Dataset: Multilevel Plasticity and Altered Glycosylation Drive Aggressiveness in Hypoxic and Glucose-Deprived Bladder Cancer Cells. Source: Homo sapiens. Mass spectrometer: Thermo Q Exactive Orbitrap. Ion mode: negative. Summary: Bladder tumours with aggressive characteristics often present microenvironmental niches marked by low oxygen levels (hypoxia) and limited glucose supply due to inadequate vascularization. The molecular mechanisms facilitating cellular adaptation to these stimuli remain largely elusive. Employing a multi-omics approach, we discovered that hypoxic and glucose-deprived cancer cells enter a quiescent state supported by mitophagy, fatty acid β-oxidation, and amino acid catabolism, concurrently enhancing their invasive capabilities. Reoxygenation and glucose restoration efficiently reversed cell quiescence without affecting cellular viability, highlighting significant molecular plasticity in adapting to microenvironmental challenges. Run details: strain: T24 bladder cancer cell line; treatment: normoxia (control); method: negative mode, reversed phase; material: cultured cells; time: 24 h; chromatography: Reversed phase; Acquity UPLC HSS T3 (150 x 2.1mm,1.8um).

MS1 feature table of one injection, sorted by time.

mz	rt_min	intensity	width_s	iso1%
201.0770	2.29	1.1e5	24	-
290.8944	2.29	7.1e4	18	-
208.0983	2.31	8.7e4	33	-
218.9315	2.31	7.0e4	26	-
289.0729	2.33	5.0e5	5	-
162.9824	2.33	8.9e4	45	-
324.8803	2.33	5.5e4	9	-
326.8527	2.35	2.0e5	98	-
87.9243	2.35	1.7e5	237	-
296.9486	2.35	1.1e5	115	-
174.9624	2.35	8.5e4	60	-
323.8597	2.35	7.5e4	18	-
467.8359	2.35	7.1e4	14	-
169.0867	2.35	7.0e4	17	-
145.0865	2.38	2.4e5	13	-
137.0238	2.38	1.6e5	46	-
157.0501	2.38	1.0e5	17	-
288.9282	2.38	5.5e4	12	-
243.0337	2.40	1.2e5	12	-
310.9506	2.40	8.6e4	8	-
113.9881	2.40	5.9e4	13	-
146.9442	2.40	5.9e4	33	-
115.0757	2.40	5.9e4	16	-
143.0708	2.42	3.8e5	46	-
203.0927	2.42	1.5e5	11	-
299.8257	2.42	8.1e4	25	-
123.0080	2.42	7.9e4	16	-
127.0393	2.42	7.7e4	11	-
268.8750	2.42	6.0e4	8	-
438.8573	2.42	5.7e4	13	-
163.8725	2.42	5.7e4	8	-
362.8760	2.42	5.6e4	16	-
239.0603	2.44	2.1e5	14	-
198.9365	2.44	5.6e4	14	-
192.8942	2.44	5.2e4	9	-
274.9871	2.46	1.2e5	14	-
326.8436	2.46	6.3e4	17	-
174.9422	2.48	1.7e5	26	-
150.9716	2.48	1.2e5	37	-
146.9278	2.48	1.0e5	33	-
